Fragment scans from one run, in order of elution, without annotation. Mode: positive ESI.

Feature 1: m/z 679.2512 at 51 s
| ProductMz | Relative intensity % |
| :-: | :-: |
| 91.089 | 3 |
| 226.087 | 4 |
| 337.103 | 46 |
| 338.105 | 12 |
| 339.102 | 7 |
| 363.143 | 4 |
| 365.133 | 100 |
| 366.137 | 16 |
| 457.940 | 3 |
| 528.972 | 3 |

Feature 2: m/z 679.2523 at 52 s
| ProductMz | Relative intensity % |
| :-: | :-: |
| 183.098 | 4 |
| 302.009 | 4 |
| 337.104 | 55 |
| 338.106 | 7 |
| 365.043 | 4 |
| 365.133 | 100 |
| 366.139 | 28 |
| 367.142 | 6 |
| 382.252 | 6 |
| 541.178 | 4 |

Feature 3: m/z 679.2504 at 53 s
| ProductMz | Relative intensity % |
| :-: | :-: |
| 163.073 | 5 |
| 185.013 | 5 |
| 265.008 | 5 |
| 278.056 | 6 |
| 337.104 | 85 |
| 338.104 | 20 |
| 365.132 | 100 |
| 366.137 | 37 |
| 580.069 | 6 |
| 661.579 | 5 |

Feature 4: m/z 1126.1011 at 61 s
| ProductMz | Relative intensity % |
| :-: | :-: |
| 146.059 | 10 |
| 170.059 | 10 |
| 188.069 | 71 |
| 205.097 | 100 |
| 206.100 | 21 |
| 464.889 | 10 |
| 549.978 | 10 |
| 855.495 | 10 |
| 922.004 | 33 |
| 923.022 | 17 |

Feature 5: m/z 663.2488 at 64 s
| ProductMz | Relative intensity % |
| :-: | :-: |
| 149.058 | 8 |
| 216.025 | 8 |
| 297.286 | 11 |
| 337.104 | 12 |
| 338.104 | 17 |
| 365.134 | 100 |
| 366.137 | 44 |
| 405.089 | 9 |
| 469.123 | 10 |
| 542.548 | 9 |

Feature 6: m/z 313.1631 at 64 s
| ProductMz | Relative intensity % |
| :-: | :-: |
| 105.032 | 48 |
| 106.038 | 6 |
| 127.009 | 6 |
| 149.029 | 7 |
| 149.058 | 100 |
| 165.000 | 6 |
| 177.089 | 50 |
| 227.026 | 8 |
| 278.995 | 7 |
| 295.221 | 7 |

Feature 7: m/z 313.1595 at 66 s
| ProductMz | Relative intensity % |
| :-: | :-: |
| 105.031 | 28 |
| 106.037 | 4 |
| 149.058 | 100 |
| 150.061 | 13 |
| 153.164 | 4 |
| 157.084 | 4 |
| 177.090 | 53 |
| 290.980 | 5 |
| 299.130 | 6 |
| 313.159 | 26 |

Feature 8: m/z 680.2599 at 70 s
| ProductMz | Relative intensity % |
| :-: | :-: |
| 105.030 | 5 |
| 240.969 | 5 |
| 337.101 | 56 |
| 338.110 | 12 |
| 339.110 | 6 |
| 365.133 | 100 |
| 366.140 | 19 |
| 369.104 | 6 |
| 439.658 | 5 |
| 632.122 | 5 |

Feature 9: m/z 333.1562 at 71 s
| ProductMz | Relative intensity % |
| :-: | :-: |
| 105.033 | 23 |
| 115.077 | 4 |
| 149.059 | 100 |
| 150.062 | 17 |
| 151.064 | 4 |
| 230.937 | 4 |
| 243.044 | 5 |
| 315.122 | 7 |
| 331.107 | 4 |
| 333.154 | 4 |

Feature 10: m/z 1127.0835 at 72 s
| ProductMz | Relative intensity % |
| :-: | :-: |
| 144.081 | 17 |
| 146.059 | 34 |
| 188.068 | 95 |
| 189.073 | 28 |
| 205.094 | 100 |
| 781.930 | 11 |
| 789.968 | 15 |
| 886.261 | 11 |
| 922.004 | 60 |
| 925.024 | 10 |

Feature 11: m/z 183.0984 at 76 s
| ProductMz | Relative intensity % |
| :-: | :-: |
| 97.968 | 11 |
| 125.984 | 6 |
| 140.043 | 6 |
| 141.956 | 19 |
| 143.040 | 5 |
| 148.961 | 5 |
| 155.065 | 5 |
| 159.966 | 9 |
| 161.051 | 5 |
| 183.098 | 100 |

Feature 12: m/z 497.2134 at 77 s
| ProductMz | Relative intensity % |
| :-: | :-: |
| 122.060 | 7 |
| 143.099 | 7 |
| 199.064 | 7 |
| 215.027 | 7 |
| 337.104 | 100 |
| 338.107 | 11 |
| 339.109 | 14 |
| 365.138 | 10 |
| 394.057 | 7 |
| 450.800 | 7 |

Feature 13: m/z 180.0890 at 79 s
| ProductMz | Relative intensity % |
| :-: | :-: |
| 105.030 | 55 |
| 106.035 | 67 |
| 141.956 | 48 |
| 143.105 | 62 |
| 161.078 | 33 |
| 171.086 | 100 |
| 172.056 | 38 |
| 172.083 | 38 |
| 178.059 | 35 |
| 180.088 | 59 |

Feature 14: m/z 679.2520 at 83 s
| ProductMz | Relative intensity % |
| :-: | :-: |
| 187.025 | 6 |
| 197.958 | 6 |
| 328.813 | 5 |
| 337.102 | 69 |
| 338.106 | 7 |
| 365.132 | 100 |
| 366.139 | 24 |
| 448.064 | 6 |
| 541.622 | 6 |
| 561.036 | 6 |

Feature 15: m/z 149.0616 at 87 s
| ProductMz | Relative intensity % |
| :-: | :-: |
| 88.009 | 7 |
| 105.033 | 51 |
| 106.034 | 12 |
| 115.075 | 10 |
| 118.043 | 7 |
| 121.102 | 7 |
| 124.956 | 7 |
| 127.047 | 8 |
| 132.000 | 11 |
| 149.058 | 100 |

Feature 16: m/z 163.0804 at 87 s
| ProductMz | Relative intensity % |
| :-: | :-: |
| 105.033 | 100 |
| 106.035 | 10 |
| 107.088 | 3 |
| 117.058 | 3 |
| 118.045 | 3 |
| 119.089 | 3 |
| 133.055 | 3 |
| 141.061 | 3 |
| 144.037 | 3 |
| 161.100 | 3 |

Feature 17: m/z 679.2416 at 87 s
| ProductMz | Relative intensity % |
| :-: | :-: |
| 222.965 | 5 |
| 337.104 | 65 |
| 338.107 | 28 |
| 339.107 | 9 |
| 365.133 | 100 |
| 366.137 | 30 |
| 367.137 | 6 |
| 383.091 | 13 |
| 651.584 | 6 |
| 652.056 | 5 |

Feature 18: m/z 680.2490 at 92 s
| ProductMz | Relative intensity % |
| :-: | :-: |
| 337.052 | 5 |
| 337.103 | 71 |
| 338.103 | 15 |
| 339.111 | 9 |
| 362.976 | 5 |
| 365.133 | 100 |
| 366.139 | 19 |
| 399.058 | 5 |
| 514.076 | 5 |
| 597.178 | 4 |

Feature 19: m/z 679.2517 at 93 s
| ProductMz | Relative intensity % |
| :-: | :-: |
| 170.997 | 5 |
| 211.023 | 5 |
| 215.021 | 5 |
| 283.145 | 5 |
| 337.103 | 57 |
| 338.105 | 9 |
| 365.134 | 100 |
| 366.134 | 38 |
| 367.140 | 9 |
| 562.535 | 5 |

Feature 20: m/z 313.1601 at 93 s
| ProductMz | Relative intensity % |
| :-: | :-: |
| 105.032 | 37 |
| 129.099 | 6 |
| 149.058 | 100 |
| 150.060 | 21 |
| 163.078 | 6 |
| 177.090 | 32 |
| 181.075 | 7 |
| 213.116 | 7 |
| 287.126 | 6 |
| 313.161 | 35 |

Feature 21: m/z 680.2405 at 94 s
| ProductMz | Relative intensity % |
| :-: | :-: |
| 323.224 | 4 |
| 337.103 | 41 |
| 338.107 | 17 |
| 339.104 | 4 |
| 365.134 | 100 |
| 366.140 | 21 |
| 367.135 | 6 |
| 383.097 | 12 |
| 384.093 | 9 |
| 602.579 | 4 |

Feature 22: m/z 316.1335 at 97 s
| ProductMz | Relative intensity % |
| :-: | :-: |
| 105.032 | 48 |
| 106.037 | 6 |
| 141.087 | 5 |
| 149.059 | 100 |
| 150.062 | 17 |
| 177.089 | 55 |
| 178.094 | 12 |
| 197.028 | 5 |
| 205.081 | 5 |
| 257.161 | 5 |

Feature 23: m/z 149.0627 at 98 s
| ProductMz | Relative intensity % |
| :-: | :-: |
| 97.969 | 15 |
| 97.987 | 17 |
| 102.969 | 15 |
| 105.032 | 100 |
| 105.067 | 18 |
| 106.033 | 33 |
| 113.962 | 21 |
| 130.010 | 20 |
| 130.045 | 20 |
| 136.941 | 15 |

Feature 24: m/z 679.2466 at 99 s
| ProductMz | Relative intensity % |
| :-: | :-: |
| 211.026 | 5 |
| 254.001 | 5 |
| 337.102 | 91 |
| 338.106 | 24 |
| 338.228 | 5 |
| 365.133 | 100 |
| 366.135 | 34 |
| 367.141 | 6 |
| 429.125 | 7 |
| 450.036 | 7 |

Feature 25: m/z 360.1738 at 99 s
| ProductMz | Relative intensity % |
| :-: | :-: |
| 105.032 | 27 |
| 119.995 | 5 |
| 129.052 | 7 |
| 163.073 | 100 |
| 164.077 | 14 |
| 191.065 | 5 |
| 200.126 | 6 |
| 271.105 | 5 |
| 291.153 | 5 |
| 292.923 | 5 |

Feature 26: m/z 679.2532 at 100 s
| ProductMz | Relative intensity % |
| :-: | :-: |
| 163.075 | 5 |
| 337.102 | 28 |
| 338.103 | 16 |
| 339.116 | 5 |
| 365.135 | 100 |
| 366.137 | 35 |
| 367.139 | 8 |
| 383.098 | 5 |
| 578.500 | 5 |
| 620.341 | 5 |

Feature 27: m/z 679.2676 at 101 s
| ProductMz | Relative intensity % |
| :-: | :-: |
| 289.101 | 3 |
| 337.103 | 56 |
| 338.107 | 15 |
| 365.135 | 100 |
| 366.137 | 26 |
| 367.146 | 6 |
| 410.747 | 3 |
| 483.045 | 3 |
| 605.736 | 4 |
| 608.601 | 3 |

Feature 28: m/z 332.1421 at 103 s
| ProductMz | Relative intensity % |
| :-: | :-: |
| 105.032 | 25 |
| 106.034 | 8 |
| 149.058 | 100 |
| 150.063 | 10 |
| 245.110 | 7 |
| 307.037 | 8 |
| 315.122 | 13 |
| 316.127 | 10 |
| 330.146 | 8 |
| 330.275 | 7 |

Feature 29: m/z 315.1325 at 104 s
| ProductMz | Relative intensity % |
| :-: | :-: |
| 105.032 | 41 |
| 106.036 | 8 |
| 123.044 | 12 |
| 149.057 | 100 |
| 150.063 | 13 |
| 177.091 | 53 |
| 182.087 | 8 |
| 186.115 | 8 |
| 247.053 | 8 |
| 313.162 | 40 |

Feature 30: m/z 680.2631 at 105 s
| ProductMz | Relative intensity % |
| :-: | :-: |
| 337.102 | 40 |
| 338.107 | 9 |
| 338.254 | 2 |
| 339.107 | 5 |
| 365.133 | 100 |
| 366.136 | 31 |
| 367.131 | 4 |
| 372.930 | 2 |
| 469.056 | 3 |
| 522.713 | 2 |

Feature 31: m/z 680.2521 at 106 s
| ProductMz | Relative intensity % |
| :-: | :-: |
| 143.009 | 5 |
| 153.068 | 4 |
| 297.898 | 4 |
| 335.184 | 4 |
| 337.102 | 61 |
| 338.107 | 10 |
| 365.133 | 100 |
| 366.137 | 28 |
| 390.117 | 4 |
| 390.871 | 4 |

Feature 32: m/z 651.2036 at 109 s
| ProductMz | Relative intensity % |
| :-: | :-: |
| 307.176 | 5 |
| 313.163 | 4 |
| 337.103 | 100 |
| 338.108 | 27 |
| 339.111 | 10 |
| 351.061 | 5 |
| 365.123 | 6 |
| 457.792 | 5 |
| 495.752 | 4 |
| 545.618 | 4 |

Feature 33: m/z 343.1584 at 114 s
| ProductMz | Relative intensity % |
| :-: | :-: |
| 104.994 | 5 |
| 105.033 | 66 |
| 152.061 | 6 |
| 162.921 | 6 |
| 162.981 | 5 |
| 163.074 | 100 |
| 164.077 | 29 |
| 199.092 | 6 |
| 209.095 | 5 |
| 341.254 | 5 |

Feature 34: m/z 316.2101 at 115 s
| ProductMz | Relative intensity % |
| :-: | :-: |
| 105.032 | 58 |
| 149.058 | 100 |
| 150.062 | 15 |
| 176.099 | 6 |
| 177.089 | 57 |
| 178.090 | 6 |
| 216.128 | 10 |
| 249.085 | 6 |
| 299.169 | 6 |
| 316.209 | 22 |

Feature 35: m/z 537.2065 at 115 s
| ProductMz | Relative intensity % |
| :-: | :-: |
| 225.107 | 19 |
| 337.102 | 100 |
| 338.107 | 43 |
| 365.133 | 16 |
| 365.678 | 10 |
| 409.209 | 15 |
| 437.010 | 9 |
| 519.744 | 10 |
| 521.291 | 11 |
| 531.201 | 9 |

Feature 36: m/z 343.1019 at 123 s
| ProductMz | Relative intensity % |
| :-: | :-: |
| 105.033 | 65 |
| 105.130 | 7 |
| 132.105 | 6 |
| 163.074 | 100 |
| 164.078 | 13 |
| 165.053 | 6 |
| 181.050 | 31 |
| 193.051 | 10 |
| 327.067 | 10 |
| 341.153 | 6 |

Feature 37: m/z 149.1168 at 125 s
| ProductMz | Relative intensity % |
| :-: | :-: |
| 98.020 | 21 |
| 105.031 | 100 |
| 107.074 | 17 |
| 113.958 | 20 |
| 117.088 | 57 |
| 126.041 | 17 |
| 127.032 | 20 |
| 131.106 | 22 |
| 132.050 | 16 |
| 135.104 | 16 |

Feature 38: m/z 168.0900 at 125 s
| ProductMz | Relative intensity % |
| :-: | :-: |
| 94.037 | 4 |
| 111.006 | 6 |
| 117.090 | 12 |
| 125.064 | 5 |
| 131.105 | 13 |
| 141.053 | 10 |
| 148.072 | 4 |
| 149.116 | 65 |
| 150.120 | 9 |
| 168.089 | 100 |

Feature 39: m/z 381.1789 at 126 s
| ProductMz | Relative intensity % |
| :-: | :-: |
| 129.019 | 15 |
| 171.098 | 16 |
| 205.070 | 15 |
| 216.084 | 17 |
| 233.069 | 100 |
| 250.078 | 12 |
| 251.080 | 65 |
| 252.081 | 17 |
| 303.102 | 13 |
| 335.174 | 35 |

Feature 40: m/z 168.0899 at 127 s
| ProductMz | Relative intensity % |
| :-: | :-: |
| 117.090 | 15 |
| 118.094 | 8 |
| 131.105 | 23 |
| 141.054 | 7 |
| 141.071 | 5 |
| 149.116 | 70 |
| 150.118 | 11 |
| 159.086 | 5 |
| 166.123 | 5 |
| 168.089 | 100 |

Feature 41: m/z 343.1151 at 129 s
| ProductMz | Relative intensity % |
| :-: | :-: |
| 105.032 | 33 |
| 110.038 | 11 |
| 125.060 | 9 |
| 153.053 | 12 |
| 154.063 | 8 |
| 163.074 | 100 |
| 164.077 | 11 |
| 168.092 | 7 |
| 185.079 | 19 |
| 265.141 | 6 |

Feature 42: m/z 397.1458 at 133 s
| ProductMz | Relative intensity % |
| :-: | :-: |
| 105.034 | 12 |
| 131.084 | 8 |
| 153.068 | 8 |
| 167.070 | 16 |
| 176.049 | 7 |
| 177.089 | 14 |
| 209.075 | 48 |
| 261.161 | 8 |
| 333.129 | 8 |
| 397.145 | 100 |

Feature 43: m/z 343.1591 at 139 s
| ProductMz | Relative intensity % |
| :-: | :-: |
| 99.042 | 4 |
| 105.032 | 42 |
| 106.035 | 5 |
| 115.077 | 4 |
| 163.074 | 100 |
| 164.079 | 15 |
| 197.008 | 4 |
| 206.096 | 5 |
| 294.084 | 5 |
| 299.087 | 4 |

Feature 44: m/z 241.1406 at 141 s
| ProductMz | Relative intensity % |
| :-: | :-: |
| 132.101 | 28 |
| 134.094 | 11 |
| 145.061 | 15 |
| 164.077 | 13 |
| 177.132 | 10 |
| 185.099 | 11 |
| 197.127 | 44 |
| 239.085 | 15 |
| 239.123 | 13 |
| 241.140 | 100 |

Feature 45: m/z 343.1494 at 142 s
| ProductMz | Relative intensity % |
| :-: | :-: |
| 105.032 | 58 |
| 106.035 | 7 |
| 122.099 | 5 |
| 163.074 | 100 |
| 164.076 | 19 |
| 177.071 | 5 |
| 208.980 | 6 |
| 311.219 | 5 |
| 327.078 | 14 |
| 341.186 | 6 |

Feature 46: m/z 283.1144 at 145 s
| ProductMz | Relative intensity % |
| :-: | :-: |
| 130.066 | 10 |
| 159.121 | 10 |
| 175.113 | 9 |
| 189.992 | 12 |
| 212.096 | 14 |
| 214.008 | 9 |
| 265.142 | 12 |
| 273.957 | 9 |
| 281.135 | 53 |
| 283.114 | 100 |

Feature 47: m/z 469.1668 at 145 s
| ProductMz | Relative intensity % |
| :-: | :-: |
| 137.141 | 43 |
| 167.069 | 87 |
| 185.034 | 50 |
| 209.079 | 100 |
| 213.107 | 77 |
| 214.119 | 37 |
| 243.084 | 47 |
| 281.145 | 49 |
| 287.146 | 67 |
| 469.166 | 99 |

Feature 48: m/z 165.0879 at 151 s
| ProductMz | Relative intensity % |
| :-: | :-: |
| 105.032 | 100 |
| 106.037 | 10 |
| 116.028 | 5 |
| 133.063 | 10 |
| 137.064 | 11 |
| 147.080 | 6 |
| 152.059 | 6 |
| 153.093 | 6 |
| 163.074 | 38 |
| 165.089 | 22 |

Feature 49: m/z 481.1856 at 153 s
| ProductMz | Relative intensity % |
| :-: | :-: |
| 122.036 | 12 |
| 137.059 | 100 |
| 167.067 | 8 |
| 265.086 | 8 |
| 285.112 | 15 |
| 297.108 | 14 |
| 315.120 | 72 |
| 316.124 | 17 |
| 327.117 | 11 |
| 337.100 | 11 |

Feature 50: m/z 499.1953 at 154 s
| ProductMz | Relative intensity % |
| :-: | :-: |
| 122.033 | 19 |
| 137.058 | 77 |
| 149.058 | 14 |
| 271.095 | 100 |
| 272.101 | 25 |
| 273.109 | 24 |
| 274.112 | 14 |
| 285.111 | 13 |
| 337.105 | 14 |
| 497.251 | 16 |

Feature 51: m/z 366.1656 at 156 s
| ProductMz | Relative intensity % |
| :-: | :-: |
| 149.061 | 31 |
| 150.068 | 21 |
| 181.094 | 19 |
| 209.086 | 18 |
| 231.049 | 24 |
| 234.121 | 100 |
| 235.125 | 18 |
| 243.104 | 31 |
| 274.076 | 20 |
| 350.175 | 19 |

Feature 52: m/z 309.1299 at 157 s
| ProductMz | Relative intensity % |
| :-: | :-: |
| 117.079 | 7 |
| 122.055 | 6 |
| 147.118 | 9 |
| 149.097 | 7 |
| 177.092 | 7 |
| 234.086 | 19 |
| 288.168 | 6 |
| 291.115 | 6 |
| 307.149 | 8 |
| 309.128 | 100 |

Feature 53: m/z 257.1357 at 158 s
| ProductMz | Relative intensity % |
| :-: | :-: |
| 147.080 | 6 |
| 159.079 | 6 |
| 162.107 | 7 |
| 181.160 | 11 |
| 183.978 | 7 |
| 187.112 | 7 |
| 238.129 | 6 |
| 239.047 | 7 |
| 239.177 | 8 |
| 257.134 | 100 |

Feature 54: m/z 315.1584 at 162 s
| ProductMz | Relative intensity % |
| :-: | :-: |
| 105.032 | 32 |
| 107.047 | 11 |
| 120.080 | 16 |
| 149.059 | 100 |
| 150.062 | 14 |
| 151.038 | 16 |
| 177.088 | 47 |
| 225.089 | 10 |
| 279.136 | 22 |
| 313.161 | 21 |

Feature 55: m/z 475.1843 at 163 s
| ProductMz | Relative intensity % |
| :-: | :-: |
| 129.016 | 7 |
| 139.005 | 11 |
| 141.020 | 29 |
| 150.097 | 8 |
| 167.011 | 8 |
| 170.111 | 7 |
| 240.035 | 8 |
| 275.077 | 22 |
| 390.139 | 7 |
| 475.183 | 100 |

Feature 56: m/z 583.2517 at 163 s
| ProductMz | Relative intensity % |
| :-: | :-: |
| 123.041 | 6 |
| 213.041 | 6 |
| 241.102 | 10 |
| 267.157 | 8 |
| 337.102 | 29 |
| 365.135 | 100 |
| 366.138 | 25 |
| 367.138 | 8 |
| 367.168 | 12 |
| 369.229 | 7 |

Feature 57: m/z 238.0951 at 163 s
| ProductMz | Relative intensity % |
| :-: | :-: |
| 101.059 | 12 |
| 111.042 | 23 |
| 129.053 | 16 |
| 163.070 | 12 |
| 201.111 | 100 |
| 202.113 | 11 |
| 219.119 | 58 |
| 220.121 | 15 |
| 221.127 | 16 |
| 238.094 | 14 |

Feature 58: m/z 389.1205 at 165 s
| ProductMz | Relative intensity % |
| :-: | :-: |
| 113.108 | 3 |
| 140.046 | 3 |
| 192.040 | 12 |
| 193.043 | 3 |
| 251.048 | 4 |
| 333.238 | 3 |
| 349.116 | 3 |
| 358.092 | 4 |
| 387.140 | 10 |
| 389.119 | 100 |

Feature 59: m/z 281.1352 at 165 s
| ProductMz | Relative intensity % |
| :-: | :-: |
| 129.068 | 10 |
| 139.033 | 11 |
| 147.044 | 11 |
| 165.087 | 17 |
| 167.114 | 12 |
| 207.061 | 11 |
| 225.107 | 11 |
| 251.124 | 15 |
| 265.140 | 14 |
| 281.134 | 100 |

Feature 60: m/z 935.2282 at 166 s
| ProductMz | Relative intensity % |
| :-: | :-: |
| 219.031 | 27 |
| 237.042 | 29 |
| 263.023 | 44 |
| 281.033 | 55 |
| 299.041 | 77 |
| 317.053 | 100 |
| 505.100 | 66 |
| 506.101 | 36 |
| 523.112 | 63 |
| 711.156 | 94 |

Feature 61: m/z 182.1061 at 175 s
| ProductMz | Relative intensity % |
| :-: | :-: |
| 107.068 | 18 |
| 113.027 | 2 |
| 129.020 | 2 |
| 145.016 | 2 |
| 149.049 | 2 |
| 154.074 | 5 |
| 163.132 | 100 |
| 164.134 | 11 |
| 165.138 | 3 |
| 182.105 | 70 |

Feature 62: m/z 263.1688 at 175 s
| ProductMz | Relative intensity % |
| :-: | :-: |
| 145.017 | 8 |
| 154.074 | 8 |
| 163.024 | 8 |
| 182.105 | 100 |
| 183.106 | 8 |
| 201.077 | 10 |
| 217.053 | 7 |
| 219.089 | 8 |
| 227.162 | 9 |
| 235.061 | 12 |

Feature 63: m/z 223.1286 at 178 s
| ProductMz | Relative intensity % |
| :-: | :-: |
| 97.064 | 8 |
| 104.057 | 7 |
| 107.070 | 8 |
| 125.097 | 6 |
| 129.018 | 8 |
| 163.130 | 22 |
| 189.094 | 6 |
| 214.121 | 21 |
| 221.114 | 10 |
| 223.128 | 100 |

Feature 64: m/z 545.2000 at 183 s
| ProductMz | Relative intensity % |
| :-: | :-: |
| 181.051 | 9 |
| 185.119 | 7 |
| 211.083 | 7 |
| 343.154 | 9 |
| 359.133 | 13 |
| 360.073 | 7 |
| 493.121 | 8 |
| 498.495 | 7 |
| 517.281 | 7 |
| 545.197 | 100 |

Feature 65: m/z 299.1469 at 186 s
| ProductMz | Relative intensity % |
| :-: | :-: |
| 105.033 | 10 |
| 107.048 | 23 |
| 177.089 | 56 |
| 178.094 | 12 |
| 183.099 | 13 |
| 209.116 | 9 |
| 249.144 | 14 |
| 257.243 | 9 |
| 267.155 | 28 |
| 299.144 | 100 |

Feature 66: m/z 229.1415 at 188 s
| ProductMz | Relative intensity % |
| :-: | :-: |
| 109.099 | 15 |
| 119.081 | 11 |
| 151.110 | 14 |
| 153.126 | 12 |
| 155.103 | 20 |
| 163.108 | 10 |
| 169.119 | 9 |
| 191.069 | 11 |
| 227.130 | 10 |
| 229.140 | 100 |

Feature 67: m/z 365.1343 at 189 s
| ProductMz | Relative intensity % |
| :-: | :-: |
| 150.061 | 2 |
| 167.072 | 2 |
| 181.053 | 2 |
| 185.122 | 1 |
| 243.100 | 2 |
| 244.101 | 2 |
| 248.138 | 8 |
| 343.145 | 1 |
| 363.182 | 3 |
| 365.135 | 100 |

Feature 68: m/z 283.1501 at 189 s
| ProductMz | Relative intensity % |
| :-: | :-: |
| 152.059 | 8 |
| 165.069 | 14 |
| 166.069 | 8 |
| 181.061 | 11 |
| 209.055 | 11 |
| 253.086 | 40 |
| 254.087 | 21 |
| 281.136 | 12 |
| 281.171 | 8 |
| 283.149 | 100 |

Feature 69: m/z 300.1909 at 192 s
| ProductMz | Relative intensity % |
| :-: | :-: |
| 95.085 | 9 |
| 105.031 | 8 |
| 177.089 | 100 |
| 178.094 | 19 |
| 227.170 | 10 |
| 234.056 | 12 |
| 257.246 | 11 |
| 282.177 | 15 |
| 283.071 | 9 |
| 300.190 | 47 |

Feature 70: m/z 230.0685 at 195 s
| ProductMz | Relative intensity % |
| :-: | :-: |
| 105.033 | 44 |
| 112.089 | 8 |
| 149.059 | 100 |
| 150.062 | 22 |
| 211.093 | 58 |
| 211.132 | 10 |
| 212.100 | 15 |
| 213.095 | 11 |
| 213.158 | 12 |
| 230.072 | 17 |

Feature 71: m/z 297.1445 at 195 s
| ProductMz | Relative intensity % |
| :-: | :-: |
| 99.076 | 29 |
| 105.030 | 64 |
| 128.059 | 31 |
| 133.060 | 41 |
| 151.036 | 29 |
| 177.089 | 75 |
| 193.121 | 54 |
| 237.094 | 40 |
| 257.242 | 41 |
| 279.134 | 100 |

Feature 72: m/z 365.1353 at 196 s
| ProductMz | Relative intensity % |
| :-: | :-: |
| 138.074 | 2 |
| 175.079 | 2 |
| 185.114 | 3 |
| 231.140 | 2 |
| 261.107 | 2 |
| 263.199 | 2 |
| 309.170 | 4 |
| 345.170 | 3 |
| 363.175 | 3 |
| 365.136 | 100 |

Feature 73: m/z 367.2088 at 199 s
| ProductMz | Relative intensity % |
| :-: | :-: |
| 195.101 | 5 |
| 223.098 | 6 |
| 251.122 | 15 |
| 291.153 | 5 |
| 293.136 | 5 |
| 309.166 | 12 |
| 310.167 | 6 |
| 365.134 | 100 |
| 365.190 | 9 |
| 367.206 | 44 |

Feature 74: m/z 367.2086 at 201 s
| ProductMz | Relative intensity % |
| :-: | :-: |
| 151.070 | 3 |
| 227.098 | 3 |
| 235.088 | 3 |
| 251.121 | 10 |
| 291.154 | 4 |
| 309.167 | 6 |
| 349.195 | 4 |
| 365.135 | 100 |
| 365.190 | 11 |
| 367.207 | 33 |

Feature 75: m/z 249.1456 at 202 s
| ProductMz | Relative intensity % |
| :-: | :-: |
| 111.045 | 4 |
| 143.076 | 4 |
| 155.036 | 5 |
| 173.101 | 4 |
| 176.082 | 5 |
| 179.108 | 4 |
| 184.081 | 4 |
| 204.026 | 5 |
| 237.084 | 4 |
| 249.145 | 100 |

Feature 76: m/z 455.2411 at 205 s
| ProductMz | Relative intensity % |
| :-: | :-: |
| 174.071 | 2 |
| 183.076 | 3 |
| 202.066 | 3 |
| 229.090 | 6 |
| 238.096 | 2 |
| 257.068 | 8 |
| 275.079 | 11 |
| 310.153 | 100 |
| 311.156 | 6 |
| 312.149 | 2 |

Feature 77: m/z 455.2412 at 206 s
| ProductMz | Relative intensity % |
| :-: | :-: |
| 163.076 | 8 |
| 193.059 | 17 |
| 201.108 | 13 |
| 229.091 | 23 |
| 257.067 | 9 |
| 275.078 | 18 |
| 310.153 | 100 |
| 311.160 | 10 |
| 329.122 | 8 |
| 453.281 | 37 |

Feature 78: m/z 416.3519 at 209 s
| ProductMz | Relative intensity % |
| :-: | :-: |
| 120.030 | 11 |
| 123.081 | 11 |
| 223.093 | 10 |
| 233.070 | 20 |
| 239.161 | 10 |
| 330.145 | 10 |
| 367.208 | 9 |
| 379.239 | 11 |
| 401.216 | 22 |
| 416.348 | 100 |

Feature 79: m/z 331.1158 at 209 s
| ProductMz | Relative intensity % |
| :-: | :-: |
| 105.031 | 24 |
| 149.058 | 100 |
| 150.061 | 16 |
| 155.072 | 9 |
| 186.066 | 9 |
| 189.124 | 9 |
| 212.075 | 8 |
| 244.093 | 8 |
| 269.146 | 9 |
| 286.090 | 10 |

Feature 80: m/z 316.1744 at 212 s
| ProductMz | Relative intensity % |
| :-: | :-: |
| 105.032 | 42 |
| 107.047 | 7 |
| 149.058 | 100 |
| 150.062 | 14 |
| 172.036 | 6 |
| 177.089 | 30 |
| 239.150 | 7 |
| 261.119 | 5 |
| 278.129 | 5 |
| 314.160 | 12 |

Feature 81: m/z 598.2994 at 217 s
| ProductMz | Relative intensity % |
| :-: | :-: |
| 124.999 | 22 |
| 184.073 | 100 |
| 185.078 | 10 |
| 210.077 | 13 |
| 327.178 | 16 |
| 359.127 | 12 |
| 379.896 | 10 |
| 413.257 | 12 |
| 595.352 | 17 |
| 598.296 | 81 |

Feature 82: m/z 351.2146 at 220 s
| ProductMz | Relative intensity % |
| :-: | :-: |
| 95.057 | 7 |
| 146.995 | 7 |
| 151.094 | 14 |
| 153.071 | 7 |
| 190.066 | 6 |
| 317.208 | 10 |
| 320.186 | 6 |
| 333.136 | 7 |
| 349.195 | 29 |
| 351.213 | 100 |

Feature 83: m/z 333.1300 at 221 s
| ProductMz | Relative intensity % |
| :-: | :-: |
| 105.032 | 27 |
| 149.058 | 100 |
| 150.061 | 24 |
| 197.128 | 6 |
| 211.167 | 10 |
| 261.187 | 7 |
| 279.195 | 17 |
| 280.201 | 6 |
| 297.202 | 6 |
| 333.130 | 46 |

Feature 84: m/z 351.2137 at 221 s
| ProductMz | Relative intensity % |
| :-: | :-: |
| 133.099 | 2 |
| 141.091 | 3 |
| 195.100 | 4 |
| 233.075 | 3 |
| 247.081 | 3 |
| 255.168 | 3 |
| 333.201 | 3 |
| 349.158 | 4 |
| 349.196 | 22 |
| 351.214 | 100 |

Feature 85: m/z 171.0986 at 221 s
| ProductMz | Relative intensity % |
| :-: | :-: |
| 95.085 | 20 |
| 99.043 | 10 |
| 107.084 | 13 |
| 109.098 | 17 |
| 113.056 | 9 |
| 117.065 | 15 |
| 119.083 | 18 |
| 137.096 | 19 |
| 155.105 | 100 |
| 171.097 | 12 |

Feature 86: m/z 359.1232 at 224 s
| ProductMz | Relative intensity % |
| :-: | :-: |
| 105.032 | 21 |
| 136.053 | 6 |
| 148.058 | 4 |
| 163.075 | 100 |
| 164.073 | 6 |
| 217.067 | 5 |
| 218.093 | 4 |
| 323.217 | 5 |
| 329.100 | 7 |
| 359.121 | 53 |

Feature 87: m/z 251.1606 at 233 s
| ProductMz | Relative intensity % |
| :-: | :-: |
| 105.028 | 17 |
| 133.097 | 7 |
| 143.087 | 8 |
| 149.109 | 8 |
| 163.106 | 8 |
| 201.004 | 8 |
| 215.024 | 15 |
| 244.118 | 7 |
| 249.144 | 13 |
| 251.161 | 100 |

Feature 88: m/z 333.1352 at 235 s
| ProductMz | Relative intensity % |
| :-: | :-: |
| 105.033 | 10 |
| 119.084 | 8 |
| 149.059 | 100 |
| 150.062 | 15 |
| 197.013 | 9 |
| 236.087 | 30 |
| 237.089 | 11 |
| 245.091 | 17 |
| 315.125 | 10 |
| 331.150 | 8 |

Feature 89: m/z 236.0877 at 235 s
| ProductMz | Relative intensity % |
| :-: | :-: |
| 105.033 | 36 |
| 160.989 | 8 |
| 163.074 | 100 |
| 197.010 | 6 |
| 214.074 | 8 |
| 215.021 | 10 |
| 223.078 | 44 |
| 232.085 | 7 |
| 233.094 | 8 |
| 236.086 | 9 |

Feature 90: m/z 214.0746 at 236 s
| ProductMz | Relative intensity % |
| :-: | :-: |
| 105.031 | 80 |
| 106.035 | 19 |
| 111.040 | 14 |
| 123.045 | 14 |
| 149.058 | 14 |
| 154.983 | 13 |
| 177.087 | 42 |
| 184.092 | 12 |
| 195.100 | 100 |
| 196.102 | 27 |

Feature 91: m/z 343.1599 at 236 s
| ProductMz | Relative intensity % |
| :-: | :-: |
| 105.032 | 61 |
| 106.034 | 6 |
| 143.085 | 6 |
| 163.074 | 100 |
| 164.077 | 27 |
| 249.182 | 7 |
| 264.235 | 6 |
| 291.185 | 9 |
| 305.130 | 8 |
| 309.206 | 12 |

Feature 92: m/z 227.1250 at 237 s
| ProductMz | Relative intensity % |
| :-: | :-: |
| 99.043 | 6 |
| 109.103 | 4 |
| 130.942 | 4 |
| 141.958 | 5 |
| 149.058 | 17 |
| 151.112 | 9 |
| 163.019 | 4 |
| 209.110 | 4 |
| 225.148 | 6 |
| 227.123 | 100 |

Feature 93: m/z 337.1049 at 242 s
| ProductMz | Relative intensity % |
| :-: | :-: |
| 105.033 | 7 |
| 216.098 | 6 |
| 218.105 | 5 |
| 219.096 | 5 |
| 238.089 | 5 |
| 311.052 | 6 |
| 313.033 | 5 |
| 335.176 | 15 |
| 335.212 | 8 |
| 337.102 | 100 |

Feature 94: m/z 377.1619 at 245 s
| ProductMz | Relative intensity % |
| :-: | :-: |
| 105.032 | 11 |
| 160.990 | 4 |
| 178.997 | 6 |
| 185.114 | 4 |
| 197.010 | 8 |
| 203.138 | 4 |
| 258.100 | 100 |
| 259.107 | 9 |
| 295.084 | 8 |
| 375.181 | 6 |

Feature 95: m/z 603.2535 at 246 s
| ProductMz | Relative intensity % |
| :-: | :-: |
| 175.105 | 10 |
| 261.110 | 42 |
| 263.116 | 8 |
| 295.180 | 8 |
| 361.211 | 10 |
| 365.134 | 100 |
| 366.138 | 27 |
| 367.234 | 8 |
| 426.115 | 8 |
| 569.298 | 8 |

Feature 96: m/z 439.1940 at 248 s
| ProductMz | Relative intensity % |
| :-: | :-: |
| 155.112 | 8 |
| 243.102 | 8 |
| 259.147 | 10 |
| 265.092 | 9 |
| 336.056 | 8 |
| 340.110 | 15 |
| 342.192 | 8 |
| 437.178 | 54 |
| 437.273 | 14 |
| 439.192 | 100 |

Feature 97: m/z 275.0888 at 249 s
| ProductMz | Relative intensity % |
| :-: | :-: |
| 105.032 | 9 |
| 129.054 | 10 |
| 202.112 | 7 |
| 217.080 | 9 |
| 218.095 | 6 |
| 220.998 | 6 |
| 233.124 | 6 |
| 256.090 | 6 |
| 273.170 | 7 |
| 275.088 | 100 |

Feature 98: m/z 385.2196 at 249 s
| ProductMz | Relative intensity % |
| :-: | :-: |
| 163.072 | 8 |
| 189.105 | 9 |
| 223.077 | 7 |
| 251.161 | 9 |
| 271.092 | 9 |
| 288.096 | 16 |
| 349.197 | 9 |
| 367.124 | 8 |
| 369.225 | 8 |
| 385.217 | 100 |

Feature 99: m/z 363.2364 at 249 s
| ProductMz | Relative intensity % |
| :-: | :-: |
| 105.032 | 61 |
| 163.074 | 100 |
| 164.077 | 49 |
| 179.000 | 37 |
| 201.112 | 56 |
| 243.092 | 36 |
| 273.168 | 68 |
| 275.094 | 47 |
| 299.166 | 47 |
| 361.168 | 34 |

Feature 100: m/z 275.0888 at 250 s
| ProductMz | Relative intensity % |
| :-: | :-: |
| 105.032 | 6 |
| 139.112 | 4 |
| 217.082 | 15 |
| 226.111 | 3 |
| 233.115 | 4 |
| 256.062 | 4 |
| 268.141 | 3 |
| 269.076 | 6 |
| 273.107 | 4 |
| 275.087 | 100 |

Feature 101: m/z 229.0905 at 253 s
| ProductMz | Relative intensity % |
| :-: | :-: |
| 105.032 | 9 |
| 106.039 | 8 |
| 167.000 | 13 |
| 177.124 | 8 |
| 187.125 | 12 |
| 202.069 | 11 |
| 211.130 | 10 |
| 211.170 | 14 |
| 227.166 | 11 |
| 229.089 | 100 |

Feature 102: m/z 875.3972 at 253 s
| ProductMz | Relative intensity % |
| :-: | :-: |
| 225.129 | 9 |
| 257.069 | 11 |
| 275.080 | 30 |
| 330.120 | 9 |
| 385.118 | 11 |
| 457.173 | 100 |
| 458.178 | 29 |
| 459.177 | 11 |
| 463.189 | 10 |
| 654.083 | 10 |

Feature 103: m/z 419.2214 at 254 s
| ProductMz | Relative intensity % |
| :-: | :-: |
| 111.042 | 16 |
| 201.110 | 100 |
| 202.112 | 19 |
| 259.095 | 16 |
| 262.107 | 12 |
| 273.166 | 36 |
| 291.188 | 12 |
| 401.216 | 77 |
| 417.184 | 28 |
| 417.231 | 21 |

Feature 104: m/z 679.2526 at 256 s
| ProductMz | Relative intensity % |
| :-: | :-: |
| 125.057 | 8 |
| 133.065 | 10 |
| 335.205 | 8 |
| 337.101 | 33 |
| 338.105 | 18 |
| 365.135 | 100 |
| 366.136 | 39 |
| 526.178 | 8 |
| 568.331 | 8 |
| 668.377 | 8 |

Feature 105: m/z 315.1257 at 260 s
| ProductMz | Relative intensity % |
| :-: | :-: |
| 105.031 | 17 |
| 116.998 | 8 |
| 149.059 | 100 |
| 150.062 | 19 |
| 177.089 | 40 |
| 187.158 | 6 |
| 223.084 | 8 |
| 279.154 | 7 |
| 313.157 | 24 |
| 313.202 | 6 |

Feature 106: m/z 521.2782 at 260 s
| ProductMz | Relative intensity % |
| :-: | :-: |
| 160.990 | 22 |
| 183.068 | 22 |
| 197.007 | 20 |
| 201.077 | 15 |
| 219.086 | 24 |
| 237.100 | 15 |
| 377.163 | 27 |
| 395.173 | 100 |
| 396.174 | 19 |
| 519.326 | 16 |

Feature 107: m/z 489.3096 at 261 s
| ProductMz | Relative intensity % |
| :-: | :-: |
| 193.079 | 18 |
| 201.075 | 28 |
| 227.128 | 26 |
| 295.156 | 20 |
| 296.038 | 20 |
| 327.184 | 21 |
| 345.192 | 41 |
| 346.200 | 25 |
| 363.201 | 100 |
| 385.183 | 18 |

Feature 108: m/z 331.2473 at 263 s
| ProductMz | Relative intensity % |
| :-: | :-: |
| 105.031 | 25 |
| 121.101 | 9 |
| 139.110 | 18 |
| 149.059 | 100 |
| 236.089 | 6 |
| 293.207 | 11 |
| 294.212 | 8 |
| 295.223 | 17 |
| 296.229 | 9 |
| 311.122 | 6 |

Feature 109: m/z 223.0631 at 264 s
| ProductMz | Relative intensity % |
| :-: | :-: |
| 105.031 | 39 |
| 115.051 | 19 |
| 135.077 | 15 |
| 149.051 | 14 |
| 160.992 | 16 |
| 180.981 | 14 |
| 191.001 | 23 |
| 207.031 | 100 |
| 208.034 | 21 |
| 209.011 | 13 |

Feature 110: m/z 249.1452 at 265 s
| ProductMz | Relative intensity % |
| :-: | :-: |
| 109.062 | 12 |
| 127.083 | 8 |
| 145.099 | 7 |
| 151.077 | 8 |
| 173.031 | 9 |
| 183.036 | 8 |
| 189.086 | 7 |
| 193.109 | 8 |
| 247.128 | 45 |
| 249.145 | 100 |

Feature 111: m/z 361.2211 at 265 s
| ProductMz | Relative intensity % |
| :-: | :-: |
| 105.032 | 48 |
| 143.109 | 15 |
| 163.074 | 100 |
| 164.078 | 15 |
| 167.068 | 7 |
| 169.086 | 5 |
| 273.178 | 5 |
| 307.253 | 5 |
| 321.105 | 5 |
| 327.204 | 6 |

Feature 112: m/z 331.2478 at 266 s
| ProductMz | Relative intensity % |
| :-: | :-: |
| 105.033 | 40 |
| 149.058 | 100 |
| 157.122 | 22 |
| 177.089 | 52 |
| 211.134 | 16 |
| 277.214 | 14 |
| 293.211 | 23 |
| 295.181 | 14 |
| 295.226 | 39 |
| 296.229 | 22 |

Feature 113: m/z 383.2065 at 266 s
| ProductMz | Relative intensity % |
| :-: | :-: |
| 95.082 | 6 |
| 105.030 | 8 |
| 183.103 | 8 |
| 197.079 | 6 |
| 219.122 | 6 |
| 255.124 | 5 |
| 282.149 | 5 |
| 288.100 | 8 |
| 373.102 | 11 |
| 383.201 | 100 |

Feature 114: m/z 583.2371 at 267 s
| ProductMz | Relative intensity % |
| :-: | :-: |
| 93.069 | 8 |
| 117.062 | 8 |
| 143.083 | 17 |
| 278.905 | 8 |
| 279.095 | 7 |
| 349.192 | 7 |
| 409.079 | 8 |
| 528.314 | 7 |
| 581.367 | 17 |
| 583.235 | 100 |

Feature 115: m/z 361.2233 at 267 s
| ProductMz | Relative intensity % |
| :-: | :-: |
| 105.032 | 31 |
| 106.033 | 7 |
| 143.106 | 48 |
| 144.112 | 8 |
| 163.075 | 100 |
| 164.076 | 25 |
| 201.111 | 18 |
| 253.149 | 7 |
| 271.152 | 25 |
| 272.154 | 9 |

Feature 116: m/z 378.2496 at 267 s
| ProductMz | Relative intensity % |
| :-: | :-: |
| 105.030 | 31 |
| 143.105 | 100 |
| 144.110 | 15 |
| 177.158 | 13 |
| 185.111 | 11 |
| 201.111 | 36 |
| 271.154 | 79 |
| 272.153 | 19 |
| 317.215 | 11 |
| 343.216 | 13 |

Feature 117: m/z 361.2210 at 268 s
| ProductMz | Relative intensity % |
| :-: | :-: |
| 105.032 | 24 |
| 106.036 | 4 |
| 143.106 | 29 |
| 163.074 | 100 |
| 164.078 | 8 |
| 165.075 | 4 |
| 201.107 | 6 |
| 209.115 | 3 |
| 271.152 | 9 |
| 272.150 | 4 |

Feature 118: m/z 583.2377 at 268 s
| ProductMz | Relative intensity % |
| :-: | :-: |
| 115.055 | 10 |
| 133.084 | 16 |
| 147.087 | 9 |
| 251.047 | 12 |
| 289.858 | 10 |
| 463.190 | 10 |
| 523.224 | 14 |
| 580.359 | 12 |
| 581.347 | 11 |
| 583.233 | 100 |

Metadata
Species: Homo sapiens
Mass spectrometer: maXis
Study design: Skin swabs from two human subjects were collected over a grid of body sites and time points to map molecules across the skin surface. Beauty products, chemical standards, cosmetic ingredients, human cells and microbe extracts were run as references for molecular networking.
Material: skin swab
Dataset: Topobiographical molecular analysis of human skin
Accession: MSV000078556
